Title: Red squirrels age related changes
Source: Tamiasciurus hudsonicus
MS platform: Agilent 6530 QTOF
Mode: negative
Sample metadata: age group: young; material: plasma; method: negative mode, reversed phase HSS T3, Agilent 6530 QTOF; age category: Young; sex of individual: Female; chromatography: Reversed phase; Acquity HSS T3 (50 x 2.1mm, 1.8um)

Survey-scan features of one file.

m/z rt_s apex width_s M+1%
599.180 1379 1.4e3 6 54
802.400 1379 1.3e3 4 -
506.140 1379 1.2e3 3 -
800.399 1379 1.2e3 4 -
508.127 1379 1.2e3 3 -
762.436 1379 1.2e3 4 -
824.409 1379 1.2e3 3 -
755.524 1379 7.6e3 3 55
411.201 1379 4.7e3 5 28
710.461 1379 3.8e3 5 -
832.644 1379 3.1e3 2 -
464.183 1379 1.7e3 8 -
733.422 1379 1.3e3 6 -
713.443 1379 1.2e3 5 -
396.198 1380 2.2e3 6 -
475.184 1380 2.1e3 5 -
696.440 1380 1.3e3 6 -
596.391 1380 6.8e3 3 -
485.212 1380 3.6e3 6 39
435.345 1380 1.3e3 3 -
410.178 1381 5.7e3 7 -
469.182 1381 2.1e3 6 -
599.189 1381 1.6e3 3 -
399.243 1381 1.4e3 3 -
419.153 1381 6.0e3 3 -
421.148 1381 4.3e3 2 28
531.346 1381 3.0e3 3 -
479.194 1381 2.1e3 5 34
495.367 1381 1.8e3 5 35
585.185 1381 1.4e3 3 -
553.199 1381 1.2e3 3 -
440.213 1382 1.2e3 6 -
407.316 1383 4.4e3 3 32
678.454 1383 3.1e3 5 63
379.267 1383 2.3e3 9 -
445.292 1383 2.2e3 2 -
653.436 1383 2.1e3 2 -
444.294 1383 1.7e3 3 -
432.177 1383 1.7e3 5 -
643.420 1383 1.5e3 3 -
